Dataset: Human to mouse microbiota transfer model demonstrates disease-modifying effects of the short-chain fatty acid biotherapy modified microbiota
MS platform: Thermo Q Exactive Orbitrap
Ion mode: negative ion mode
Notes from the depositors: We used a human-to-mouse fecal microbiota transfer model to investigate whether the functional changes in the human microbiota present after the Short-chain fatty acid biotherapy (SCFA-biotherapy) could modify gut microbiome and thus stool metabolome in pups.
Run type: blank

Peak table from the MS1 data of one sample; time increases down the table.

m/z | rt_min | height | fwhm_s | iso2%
408.829 | 21.49 | 6.5e4 | 104 | -
313.860 | 21.49 | 6.2e4 | 103 | -
500.786 | 21.50 | 4.3e4 | 133 | -
512.783 | 21.52 | 3.6e4 | 11 | -
202.918 | 21.53 | 1.2e5 | 442 | -
256.910 | 21.53 | 6.8e4 | 72 | -
541.762 | 21.53 | 3.9e4 | 92 | -
195.906 | 21.55 | 1.1e5 | 47 | -
203.929 | 21.55 | 6.8e4 | 70 | -
441.815 | 21.55 | 5.2e4 | 99 | -
274.881 | 21.55 | 5.1e4 | 83 | -
289.900 | 21.55 | 4.8e4 | 150 | -
455.793 | 21.55 | 4.3e4 | 55 | -
404.808 | 21.55 | 4.2e4 | 41 | -
182.956 | 21.55 | 4.2e4 | 161 | -
367.856 | 21.55 | 4.1e4 | 172 | -
343.838 | 21.55 | 3.7e4 | 56 | -
100.973 | 21.55 | 3.6e4 | 116 | -
286.893 | 21.57 | 7.5e4 | 171 | -
336.862 | 21.57 | 4.3e4 | 12 | -
214.934 | 21.58 | 9.2e4 | 396 | -
416.816 | 21.58 | 4.5e4 | 71 | -
327.863 | 21.60 | 1.5e5 | 295 | -
260.880 | 21.60 | 6.0e4 | 194 | -
272.886 | 21.60 | 5.9e4 | 64 | -
118.927 | 21.60 | 5.9e4 | 39 | -
283.882 | 21.60 | 5.2e4 | 31 | -
427.809 | 21.60 | 4.8e4 | 173 | -
536.781 | 21.60 | 3.8e4 | 16 | -
90.980 | 21.60 | 3.6e4 | 16 | -
227.916 | 21.62 | 1.4e5 | 251 | -
335.851 | 21.62 | 1.3e5 | 359 | -
397.832 | 21.62 | 6.8e4 | 56 | -
319.874 | 21.62 | 6.8e4 | 91 | -
196.903 | 21.62 | 5.3e4 | 50 | -
530.765 | 21.62 | 5.0e4 | 115 | -
439.816 | 21.62 | 4.8e4 | 59 | -
395.820 | 21.62 | 4.5e4 | 17 | -
285.878 | 21.65 | 1.7e5 | 423 | -
280.906 | 21.65 | 1.6e5 | 414 | -
136.892 | 21.65 | 9.9e4 | 41 | -
412.849 | 21.65 | 5.6e4 | 82 | -
198.955 | 21.65 | 4.8e4 | 450 | -
533.774 | 21.65 | 4.0e4 | 106 | -
340.871 | 21.66 | 4.1e4 | 63 | -
489.789 | 21.68 | 3.9e4 | 37 | -
135.895 | 21.68 | 3.6e4 | 52 | -
612.729 | 21.70 | 3.6e4 | 10 | -
361.839 | 21.70 | 3.6e4 | 21 | -
254.926 | 21.71 | 7.5e4 | 408 | -
236.915 | 21.71 | 4.7e4 | 53 | -
114.934 | 21.73 | 8.0e4 | 43 | -
451.812 | 21.73 | 4.2e4 | 33 | -
348.360 | 21.73 | 4.1e4 | 99 | -
320.849 | 21.73 | 3.9e4 | 128 | -
553.767 | 21.74 | 4.2e4 | 44 | -
295.378 | 21.74 | 4.2e4 | 158 | -
480.793 | 21.76 | 4.4e4 | 130 | -
498.777 | 21.76 | 3.7e4 | 51 | -
376.838 | 21.78 | 3.8e4 | 32 | -
491.788 | 21.81 | 4.2e4 | 51 | -
293.865 | 21.82 | 5.6e4 | 104 | -
90.961 | 21.82 | 4.1e4 | 25 | -
550.760 | 21.84 | 6.0e4 | 89 | -
405.820 | 21.84 | 5.9e4 | 151 | -
322.861 | 21.86 | 1.6e5 | 432 | -
355.847 | 21.89 | 1.0e5 | 311 | -
295.874 | 21.89 | 5.7e4 | 113 | -
181.959 | 21.89 | 3.9e4 | 359 | -
492.797 | 21.89 | 3.8e4 | 42 | -
347.859 | 21.91 | 1.1e5 | 379 | -
418.824 | 21.91 | 3.9e4 | 59 | -
447.805 | 21.92 | 5.3e4 | 53 | -
238.948 | 21.92 | 4.6e4 | 236 | -
338.836 | 21.94 | 3.9e4 | 305 | -
363.834 | 21.97 | 3.8e4 | 184 | -
489.789 | 21.97 | 3.6e4 | 30 | -
250.900 | 21.97 | 3.6e4 | 34 | -
529.766 | 21.99 | 3.6e4 | 30 | -
551.759 | 22.00 | 3.8e4 | 31 | -
404.808 | 22.02 | 4.1e4 | 71 | -
429.822 | 22.02 | 3.8e4 | 62 | -
592.743 | 22.05 | 3.8e4 | 27 | -
552.758 | 22.05 | 3.7e4 | 13 | -
497.778 | 22.12 | 3.8e4 | 45 | -
487.306 | 22.20 | 1.3e5 | 49 | -
386.836 | 22.25 | 4.4e4 | 52 | -
153.112 | 22.26 | 1.7e5 | 16 | -
489.303 | 22.28 | 5.1e4 | 27 | -
488.309 | 22.31 | 3.6e4 | 45 | -
94.992 | 22.34 | 4.3e4 | 15 | -
438.806 | 22.39 | 5.0e4 | 153 | -
508.774 | 22.39 | 4.2e4 | 18 | -
376.838 | 22.41 | 4.9e4 | 31 | -
94.993 | 22.57 | 4.4e4 | 16 | -
298.386 | 22.59 | 3.8e4 | 32 | -
522.777 | 22.69 | 3.7e4 | 42 | -
550.761 | 22.80 | 4.6e4 | 85 | -
152.927 | 22.85 | 5.5e4 | 208 | -
656.719 | 22.85 | 3.7e4 | 13 | -
286.891 | 22.90 | 6.1e4 | 10 | -
442.825 | 22.95 | 3.9e4 | 84 | -
488.780 | 22.98 | 4.0e4 | 109 | -
353.834 | 23.11 | 3.9e4 | 36 | -
303.877 | 23.21 | 3.6e4 | 50 | -
220.902 | 23.24 | 3.8e4 | 86 | -
349.855 | 23.40 | 3.8e4 | 42 | -
156.908 | 23.47 | 6.4e4 | 28 | -
94.993 | 23.47 | 5.5e4 | 53 | -
192.920 | 23.47 | 4.3e4 | 165 | -
511.782 | 23.53 | 3.6e4 | 108 | -
94.993 | 23.63 | 5.7e4 | 10 | -
561.756 | 23.71 | 3.6e4 | 54 | -
356.860 | 23.75 | 3.7e4 | 70 | -
94.992 | 23.76 | 4.0e4 | 4 | -
90.965 | 23.78 | 3.7e4 | 19 | -
363.834 | 23.79 | 3.8e4 | 50 | -
353.834 | 23.84 | 3.6e4 | 18 | -
94.993 | 23.91 | 6.3e4 | 15 | -
90.981 | 23.96 | 3.8e4 | 18 | -
489.790 | 24.06 | 3.7e4 | 142 | -
483.800 | 24.22 | 3.6e4 | 75 | -
336.862 | 24.23 | 3.8e4 | 21 | -
417.828 | 24.23 | 3.7e4 | 14 | -
132.057 | 24.25 | 5.2e4 | 96 | -
190.952 | 24.25 | 3.6e4 | 394 | -
455.793 | 24.35 | 3.7e4 | 47 | -
492.798 | 24.58 | 3.8e4 | 21 | -
286.893 | 24.64 | 6.8e4 | 45 | -
391.841 | 24.66 | 3.7e4 | 65 | -
116.950 | 24.71 | 3.7e4 | 353 | -
208.935 | 24.71 | 3.6e4 | 43 | -
366.843 | 24.72 | 3.7e4 | 44 | -
303.861 | 24.74 | 4.2e4 | 86 | -
503.795 | 24.98 | 3.9e4 | 42 | -
286.894 | 25.08 | 5.9e4 | 16 | -
138.914 | 25.09 | 4.1e4 | 414 | -
469.796 | 25.37 | 3.7e4 | 115 | -
204.981 | 25.43 | 5.1e4 | 34 | -
533.772 | 25.43 | 4.1e4 | 26 | -
233.913 | 25.47 | 3.6e4 | 9 | -
316.867 | 25.52 | 4.0e4 | 75 | -
191.057 | 25.53 | 3.7e4 | 124 | -
200.933 | 25.56 | 5.5e4 | 400 | -
120.057 | 25.56 | 4.3e4 | 53 | -
107.036 | 25.56 | 4.0e4 | 31 | -
363.834 | 25.56 | 3.8e4 | 27 | -
149.035 | 25.56 | 3.6e4 | 49 | -
178.951 | 25.60 | 8.1e4 | 378 | -
492.798 | 25.61 | 4.0e4 | 47 | -
270.876 | 25.64 | 3.6e4 | 84 | -
250.880 | 25.71 | 3.9e4 | 175 | -
149.962 | 25.74 | 7.3e4 | 274 | -
472.803 | 25.77 | 3.9e4 | 28 | -
92.967 | 25.79 | 4.8e4 | 224 | -
133.018 | 25.81 | 3.7e4 | 106 | -
491.788 | 25.81 | 3.6e4 | 22 | -
303.876 | 25.82 | 3.6e4 | 96 | -
142.963 | 25.85 | 6.0e4 | 405 | -
294.877 | 25.89 | 1.6e5 | 361 | -
530.765 | 25.89 | 4.7e4 | 117 | -
150.959 | 25.90 | 8.2e4 | 235 | -
290.866 | 25.92 | 4.2e4 | 74 | -
283.882 | 25.94 | 3.8e4 | 76 | -
497.779 | 25.95 | 4.0e4 | 86 | -
375.843 | 25.98 | 3.6e4 | 19 | -
174.941 | 26.00 | 5.9e4 | 152 | -
386.835 | 26.00 | 4.3e4 | 36 | -
286.893 | 26.03 | 6.7e4 | 51 | -
222.930 | 26.05 | 1.4e5 | 238 | -
90.978 | 26.05 | 3.6e4 | 18 | -
488.780 | 26.08 | 3.7e4 | 55 | -
282.869 | 26.13 | 8.8e4 | 337 | -
261.891 | 26.13 | 7.5e4 | 98 | -
199.910 | 26.13 | 4.9e4 | 134 | -
440.817 | 26.15 | 3.6e4 | 56 | -
314.881 | 26.18 | 9.1e4 | 250 | -
241.895 | 26.18 | 9.0e4 | 82 | -
143.915 | 26.18 | 4.3e4 | 84 | -
328.363 | 26.18 | 4.0e4 | 120 | -
572.753 | 26.19 | 3.8e4 | 26 | -
172.977 | 26.21 | 4.7e4 | 249 | -
230.911 | 26.23 | 5.7e4 | 273 | -
208.915 | 26.23 | 4.3e4 | 43 | -
394.823 | 26.23 | 4.0e4 | 128 | -
330.856 | 26.24 | 4.4e4 | 106 | -
508.775 | 26.24 | 4.0e4 | 109 | -
238.907 | 26.26 | 9.1e4 | 135 | -
296.884 | 26.27 | 1.7e5 | 280 | -
93.009 | 26.27 | 3.8e4 | 84 | -
249.883 | 26.29 | 7.6e4 | 191 | -
302.865 | 26.31 | 1.2e5 | 268 | -
491.788 | 26.31 | 3.8e4 | 63 | -
489.790 | 26.32 | 4.2e4 | 89 | -
90.961 | 26.32 | 4.1e4 | 30 | -
283.881 | 26.34 | 3.6e4 | 21 | -
236.915 | 26.37 | 3.8e4 | 19 | -
522.777 | 26.37 | 3.6e4 | 23 | -
158.976 | 26.39 | 9.5e4 | 468 | -
291.869 | 26.40 | 5.7e4 | 106 | -
295.378 | 26.42 | 3.7e4 | 201 | -
211.917 | 26.43 | 1.3e5 | 376 | -
352.838 | 26.45 | 6.0e4 | 53 | -
204.932 | 26.48 | 6.2e4 | 189 | -
377.835 | 26.50 | 6.1e4 | 42 | -
356.859 | 26.50 | 4.1e4 | 98 | -
317.882 | 26.50 | 3.8e4 | 40 | -
289.900 | 26.50 | 3.7e4 | 43 | -
132.984 | 26.52 | 9.3e4 | 359 | -
299.857 | 26.52 | 3.9e4 | 85 | -
336.862 | 26.52 | 3.8e4 | 54 | -
253.902 | 26.53 | 7.9e4 | 87 | -
385.824 | 26.55 | 5.5e4 | 84 | -
483.800 | 26.55 | 3.7e4 | 47 | -
525.784 | 26.55 | 3.6e4 | 7 | -
455.794 | 26.58 | 3.7e4 | 106 | -
332.842 | 26.60 | 6.7e4 | 75 | -
656.723 | 26.60 | 3.8e4 | 12 | -
118.966 | 26.61 | 9.4e4 | 219 | -
286.892 | 26.61 | 6.7e4 | 51 | -
389.845 | 26.64 | 5.0e4 | 60 | -
500.786 | 26.66 | 4.5e4 | 60 | -
245.404 | 26.69 | 4.8e4 | 29 | -
94.964 | 26.71 | 1.2e5 | 398 | -
90.981 | 26.71 | 3.7e4 | 9 | -
530.766 | 26.77 | 3.7e4 | 28 | -
400.841 | 26.79 | 5.8e4 | 31 | -
492.798 | 26.79 | 3.9e4 | 54 | -
196.936 | 26.81 | 9.0e4 | 471 | -
380.848 | 26.82 | 5.9e4 | 42 | -
533.773 | 26.82 | 4.8e4 | 76 | -
503.795 | 26.82 | 4.0e4 | 54 | -
90.981 | 26.82 | 3.7e4 | 16 | -
90.961 | 26.82 | 3.6e4 | 13 | -
308.882 | 26.85 | 6.3e4 | 37 | -
141.966 | 26.85 | 5.2e4 | 462 | -
367.855 | 26.85 | 4.0e4 | 61 | -
340.872 | 26.89 | 4.3e4 | 30 | -
434.842 | 26.89 | 3.9e4 | 28 | -
288.901 | 26.90 | 5.0e4 | 176 | -
160.936 | 26.90 | 4.5e4 | 251 | -
366.845 | 26.90 | 3.7e4 | 18 | -
511.784 | 26.90 | 3.6e4 | 39 | -
362.854 | 26.93 | 1.2e5 | 440 | -
433.827 | 26.97 | 3.7e4 | 18 | -
358.855 | 26.98 | 7.7e4 | 30 | -
461.810 | 26.98 | 4.2e4 | 48 | -
236.915 | 26.98 | 4.1e4 | 25 | -
320.897 | 26.98 | 4.0e4 | 214 | -
442.825 | 26.98 | 4.0e4 | 42 | -
453.823 | 26.98 | 3.8e4 | 36 | -
341.869 | 27.01 | 6.4e4 | 14 | -
140.919 | 27.06 | 1.8e5 | 12 | -
142.917 | 27.08 | 1.6e5 | 10 | -
176.905 | 27.08 | 4.6e4 | 5 | -
165.894 | 27.08 | 3.7e4 | 6 | -
87.009 | 27.09 | 1.3e5 | 23 | -
130.014 | 27.09 | 1.0e5 | 9 | -
152.971 | 27.09 | 8.7e4 | 9 | -
103.004 | 27.09 | 7.8e4 | 8 | -
171.041 | 27.09 | 4.4e4 | 8 | -
277.217 | 27.09 | 3.8e4 | 5 | -
228.915 | 27.09 | 3.8e4 | 8 | -
129.030 | 27.11 | 1.7e5 | 15 | -
102.020 | 27.11 | 1.6e5 | 12 | -
139.015 | 27.11 | 1.5e5 | 8 | -
153.030 | 27.11 | 1.2e5 | 13 | -
170.833 | 27.11 | 1.1e5 | 8 | -
108.937 | 27.11 | 9.9e4 | 8 | -
88.004 | 27.11 | 8.7e4 | 12 | -
144.030 | 27.11 | 8.4e4 | 12 | -
135.020 | 27.11 | 7.9e4 | 17 | -
172.831 | 27.11 | 7.6e4 | 7 | -
174.909 | 27.11 | 7.1e4 | 7 | -
131.046 | 27.11 | 7.0e4 | 8 | -
329.153 | 27.11 | 6.8e4 | 7 | -
180.926 | 27.11 | 6.7e4 | 11 | -
85.004 | 27.11 | 6.5e4 | 10 | -
112.015 | 27.11 | 6.1e4 | 11 | -
118.014 | 27.11 | 5.1e4 | 9 | -
142.014 | 27.11 | 4.6e4 | 15 | -
169.025 | 27.11 | 4.4e4 | 10 | -
127.999 | 27.11 | 4.1e4 | 11 | -
198.052 | 27.11 | 3.9e4 | 6 | -
155.010 | 27.11 | 3.8e4 | 14 | -
115.015 | 27.13 | 1.5e5 | 11 | -
356.171 | 27.13 | 1.3e5 | 8 | -
127.015 | 27.13 | 1.3e5 | 11 | -
119.947 | 27.13 | 1.1e5 | 8 | -
168.041 | 27.13 | 1.1e5 | 13 | -
134.895 | 27.13 | 1.0e5 | 10 | -
142.026 | 27.13 | 1.0e5 | 8 | -
156.041 | 27.13 | 9.8e4 | 11 | -
118.952 | 27.13 | 8.5e4 | 18 | -
197.808 | 27.13 | 8.4e4 | 8 | -
109.004 | 27.13 | 7.5e4 | 8 | -
255.822 | 27.13 | 7.0e4 | 4 | -
364.888 | 27.13 | 6.8e4 | 6 | -
154.026 | 27.13 | 6.5e4 | 14 | -
158.046 | 27.13 | 6.4e4 | 21 | -
90.019 | 27.13 | 5.7e4 | 9 | -
168.836 | 27.13 | 5.4e4 | 7 | -
132.030 | 27.13 | 5.3e4 | 17 | -
192.115 | 27.13 | 5.3e4 | 8 | -
157.025 | 27.13 | 5.1e4 | 9 | -
112.999 | 27.13 | 4.6e4 | 13 | -
104.035 | 27.13 | 4.5e4 | 7 | -
192.026 | 27.13 | 4.3e4 | 8 | -
121.944 | 27.13 | 3.8e4 | 7 | -
176.023 | 27.13 | 3.8e4 | 7 | -
204.026 | 27.13 | 3.6e4 | 7 | -
277.181 | 27.14 | 1.8e5 | 10 | -
288.909 | 27.14 | 1.7e5 | 7 | -
294.135 | 27.14 | 1.6e5 | 8 | -
126.020 | 27.14 | 1.1e5 | 13 | -
124.015 | 27.14 | 1.1e5 | 9 | -
94.969 | 27.14 | 1.1e5 | 11 | -
277.144 | 27.14 | 1.0e5 | 10 | -
161.012 | 27.14 | 8.9e4 | 6 | -
157.062 | 27.14 | 8.3e4 | 16 | -
211.931 | 27.14 | 7.7e4 | 4 | -
287.911 | 27.14 | 6.9e4 | 5 | -
117.030 | 27.14 | 6.3e4 | 14 | -
188.965 | 27.14 | 5.9e4 | 13 | -
257.819 | 27.14 | 5.6e4 | 6 | -
183.077 | 27.14 | 5.6e4 | 14 | -
132.066 | 27.14 | 5.3e4 | 8 | -
158.127 | 27.14 | 5.0e4 | 12 | -
234.921 | 27.14 | 4.7e4 | 7 | -
134.047 | 27.14 | 3.6e4 | 26 | -
332.859 | 27.16 | 1.9e5 | 6 | -
86.025 | 27.16 | 1.7e5 | 15 | -
162.839 | 27.16 | 1.7e5 | 6 | -
170.997 | 27.16 | 1.6e5 | 10 | -
160.842 | 27.16 | 1.5e5 | 7 | -
292.891 | 27.16 | 1.5e5 | 6 | -
286.079 | 27.16 | 1.4e5 | 14 | -
194.906 | 27.16 | 1.4e5 | 11 | -
237.949 | 27.16 | 1.4e5 | 8 | -
122.025 | 27.16 | 1.2e5 | 44 | -
176.929 | 27.16 | 1.2e5 | 6 | -
151.040 | 27.16 | 1.2e5 | 36 | -
209.934 | 27.16 | 1.2e5 | 7 | -
412.873 | 27.16 | 1.2e5 | 4 | -
174.954 | 27.16 | 1.1e5 | 10 | -
141.092 | 27.16 | 1.0e5 | 22 | -
185.154 | 27.16 | 9.5e4 | 7 | -
391.907 | 27.16 | 8.9e4 | 7 | -
153.067 | 27.16 | 8.7e4 | 16 | -
414.872 | 27.16 | 8.5e4 | 6 | -
130.051 | 27.16 | 8.4e4 | 12 | -
215.042 | 27.16 | 8.3e4 | 11 | -
130.957 | 27.16 | 7.7e4 | 7 | -
162.031 | 27.16 | 7.2e4 | 11 | -
155.947 | 27.16 | 6.9e4 | 5 | -
338.893 | 27.16 | 6.8e4 | 7 | -
118.051 | 27.16 | 6.7e4 | 11 | -
310.902 | 27.16 | 6.4e4 | 7 | -
171.077 | 27.16 | 6.0e4 | 11 | -
229.058 | 27.16 | 5.9e4 | 9 | -
156.908 | 27.16 | 5.7e4 | 10 | -
255.881 | 27.16 | 5.4e4 | 6 | -
128.046 | 27.16 | 5.1e4 | 12 | -
184.036 | 27.16 | 4.5e4 | 8 | -
207.052 | 27.16 | 4.5e4 | 8 | -
181.062 | 27.16 | 3.7e4 | 12 | -
194.940 | 27.17 | 1.8e5 | 10 | -
173.957 | 27.17 | 1.7e5 | 8 | -
189.858 | 27.17 | 1.5e5 | 5 | -
113.024 | 27.17 | 1.4e5 | 62 | -
155.046 | 27.17 | 1.4e5 | 12 | -
127.948 | 27.17 | 1.4e5 | 7 | -
125.024 | 27.17 | 1.3e5 | 37 | -
142.051 | 27.17 | 1.2e5 | 19 | -
138.056 | 27.17 | 1.2e5 | 30 | -
94.005 | 27.17 | 1.1e5 | 19 | -
156.066 | 27.17 | 1.0e5 | 20 | -
123.989 | 27.17 | 1.0e5 | 13 | -
199.047 | 27.17 | 9.9e4 | 13 | -
377.137 | 27.17 | 9.8e4 | 9 | -
169.062 | 27.17 | 9.7e4 | 13 | -
144.045 | 27.17 | 8.5e4 | 14 | -
188.031 | 27.17 | 8.5e4 | 7 | -
170.057 | 27.17 | 8.5e4 | 12 | -
140.035 | 27.17 | 8.4e4 | 21 | -
177.041 | 27.17 | 7.1e4 | 12 | -
115.004 | 27.17 | 7.0e4 | 18 | -
133.087 | 27.17 | 6.8e4 | 11 | -
129.019 | 27.17 | 6.8e4 | 42 | -
253.883 | 27.17 | 6.7e4 | 6 | -
167.046 | 27.17 | 6.6e4 | 12 | -
136.015 | 27.17 | 6.5e4 | 16 | -
147.031 | 27.17 | 6.3e4 | 16 | -
129.067 | 27.17 | 6.2e4 | 16 | -
146.024 | 27.17 | 6.0e4 | 10 | -
165.030 | 27.17 | 5.1e4 | 9 | -
87.020 | 27.17 | 4.8e4 | 12 | -
123.009 | 27.17 | 4.3e4 | 22 | -
224.165 | 27.17 | 4.0e4 | 9 | -
239.129 | 27.17 | 3.9e4 | 10 | -
